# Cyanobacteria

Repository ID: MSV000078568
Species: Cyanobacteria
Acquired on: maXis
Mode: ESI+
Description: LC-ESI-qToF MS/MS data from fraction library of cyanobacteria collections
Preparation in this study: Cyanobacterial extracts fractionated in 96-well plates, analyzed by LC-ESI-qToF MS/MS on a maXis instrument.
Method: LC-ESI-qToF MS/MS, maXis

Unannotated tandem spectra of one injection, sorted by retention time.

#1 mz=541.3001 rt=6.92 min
peakList = {156.0197: 65, 158.0177: 45, 171.0181: 21, 188.0455: 47, 203.0671: 20, 204.0618: 18, 261.1908: 17, 269.0691: 100, 292.2381: 17, 332.7544: 19, 339.0424: 17, 394.2150: 17, 395.2124: 16, 425.2279: 45, 426.2318: 65, 427.2288: 61, 428.2877: 24, 460.2946: 96, 464.2268: 21, 475.2375: 19, 475.4824: 17, 479.3163: 17, 493.1568: 17, 510.3139: 17, 511.3679: 18, 538.3861: 27, 539.2484: 20, 539.3088: 88}

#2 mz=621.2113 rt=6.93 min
peakList = {93.0693: 39, 135.0455: 92, 141.0604: 58, 164.1230: 49, 202.0627: 63, 209.1660: 48, 248.0900: 64, 252.1838: 41, 300.1173: 43, 320.1715: 58, 338.1982: 50, 341.1159: 42, 350.2066: 43, 437.3607: 41, 438.3018: 47, 450.2247: 63, 458.8014: 48, 460.1750: 41, 460.3031: 68, 494.2513: 41, 497.2577: 57, 523.2388: 39, 554.3433: 46, 574.2969: 46, 585.2604: 100, 586.2793: 48, 603.3711: 39, 618.3653: 41}

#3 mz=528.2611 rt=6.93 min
peakList = {99.0429: 6, 117.0709: 6, 137.1314: 5, 150.0609: 6, 164.1071: 16, 190.0832: 5, 331.2169: 6, 339.2109: 5, 358.2256: 5, 361.2679: 5, 374.2625: 6, 376.2093: 5, 396.1767: 5, 402.2640: 8, 431.2599: 5, 454.2979: 8, 460.2932: 100, 461.2980: 20, 462.3030: 13, 464.2668: 6, 467.2589: 5, 479.2845: 6, 483.7708: 7, 490.2723: 6, 512.3435: 5, 515.3635: 8, 526.2555: 7, 526.3254: 62}

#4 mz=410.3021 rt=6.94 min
peakList = {171.0918: 33, 183.0869: 34, 199.1230: 65, 209.1118: 33, 211.1284: 47, 225.1356: 51, 239.1508: 29, 240.1534: 26, 241.1693: 25, 251.1533: 50, 252.1897: 27, 253.1325: 34, 254.1709: 40, 255.1893: 67, 270.1608: 63, 295.2140: 63, 307.2144: 35, 308.2171: 36, 309.1974: 29, 310.2061: 36, 321.2313: 27, 322.2236: 49, 335.2431: 31, 339.2765: 31, 351.2778: 100, 353.2473: 52, 393.2920: 50, 395.2906: 26}

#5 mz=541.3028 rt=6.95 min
peakList = {109.0622: 44, 156.0195: 59, 158.0858: 37, 173.0194: 34, 190.0893: 38, 231.1388: 39, 241.1044: 37, 258.0767: 37, 258.1662: 36, 270.0642: 43, 286.8056: 36, 326.2226: 36, 333.1169: 37, 353.0383: 36, 365.2556: 44, 425.2270: 49, 442.8625: 35, 460.2939: 100, 461.2955: 62, 474.3032: 84, 475.3077: 49, 496.3358: 46, 497.3476: 49, 521.3504: 37, 538.3918: 92, 539.2554: 38, 539.3145: 50, 539.3928: 53}

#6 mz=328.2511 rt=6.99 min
peakList = {98.1023: 25, 103.0517: 23, 105.0704: 100, 106.0695: 22, 109.0998: 21, 119.0862: 24, 122.0973: 30, 123.1003: 41, 129.0687: 20, 148.0736: 47, 169.1243: 18, 172.1059: 18, 181.0998: 20, 191.0070: 19, 191.1198: 20, 199.1086: 24, 200.1603: 19, 201.1024: 24, 204.1357: 20, 207.1751: 23, 223.1014: 20, 237.0766: 22, 240.0921: 25, 260.1399: 18, 281.1416: 18, 287.0924: 20, 294.2830: 26, 295.2798: 21}

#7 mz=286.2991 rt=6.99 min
peakList = {59.0567: 46, 108.0463: 44, 113.0639: 48, 127.1496: 38, 137.1802: 37, 161.1357: 44, 164.1075: 38, 243.1205: 39, 244.9236: 35, 245.8931: 36, 248.1138: 39, 254.9152: 38, 255.2076: 46, 265.1422: 45, 268.2810: 36, 269.3030: 42, 278.9835: 40, 282.0934: 43, 284.1763: 57, 284.1998: 41, 284.2945: 47, 284.3355: 100}

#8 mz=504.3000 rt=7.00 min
peakList = {164.1080: 100, 165.1135: 35, 166.1165: 36, 199.1367: 41, 215.0427: 35, 218.1120: 38, 259.0401: 38, 310.9499: 35, 323.8549: 38, 346.2382: 43, 358.1612: 35, 372.2491: 64, 373.2579: 39, 374.2314: 98, 375.2308: 38, 382.2066: 38, 422.7388: 40, 427.2928: 44, 441.2937: 38, 446.0893: 42, 453.7423: 52, 457.7955: 43, 458.2841: 98, 470.2919: 35, 487.3183: 58, 501.2843: 54, 502.2043: 37, 502.2488: 55}

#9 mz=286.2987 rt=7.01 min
peakList = {108.9958: 17, 111.1139: 27, 127.1473: 14, 129.0709: 13, 135.0672: 23, 145.1022: 17, 146.1204: 15, 154.1324: 12, 175.0950: 20, 190.1250: 13, 199.0748: 13, 202.1189: 17, 208.1243: 12, 209.1044: 13, 219.0976: 14, 226.0957: 18, 231.1086: 14, 232.7330: 13, 236.0999: 13, 239.1401: 14, 248.2548: 14, 256.8506: 13, 257.1568: 13, 265.1582: 16, 269.2734: 15, 277.1250: 20, 284.2879: 21, 284.3292: 100}

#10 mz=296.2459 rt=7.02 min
peakList = {92.0582: 11, 95.0882: 10, 124.9932: 9, 129.1184: 11, 140.0363: 8, 142.0849: 100, 145.1118: 7, 158.9302: 11, 158.9679: 9, 164.9038: 8, 168.0364: 11, 205.1588: 10, 208.1156: 8, 212.2066: 9, 219.1006: 8, 222.1867: 9, 224.1995: 9, 236.1336: 8, 239.1349: 21, 248.1374: 11, 252.1645: 10, 257.2558: 10, 257.7827: 8, 266.1735: 8, 294.2103: 8, 294.2741: 9, 294.3161: 12}

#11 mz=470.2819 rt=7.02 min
peakList = {201.1018: 22, 202.0626: 23, 203.1135: 20, 213.1023: 13, 226.1406: 12, 229.1339: 17, 241.1336: 13, 252.1602: 13, 255.1485: 17, 257.1728: 12, 266.1796: 12, 267.1859: 27, 298.2059: 12, 300.1852: 14, 329.2589: 31, 334.2342: 12, 339.2431: 100, 340.2466: 27, 354.2171: 31, 355.2212: 13, 356.1964: 36, 358.1980: 22, 368.2280: 18, 408.3020: 18, 436.2935: 50, 437.2968: 15, 440.3275: 13, 468.2860: 64}

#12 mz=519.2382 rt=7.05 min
peakList = {110.0586: 61, 161.1004: 18, 252.1521: 19, 274.1912: 18, 311.1115: 18, 326.7769: 20, 327.1959: 21, 350.8921: 21, 367.1698: 20, 377.1892: 22, 406.2079: 100, 407.2114: 35, 408.1651: 18, 409.2114: 18, 421.3186: 34, 422.3387: 20, 446.2522: 23, 449.7708: 20, 459.2563: 20, 461.3154: 20, 464.7936: 19, 476.2581: 22, 483.2776: 55, 484.2881: 39, 494.3709: 87, 495.3633: 19, 517.3597: 27, 517.3674: 27}
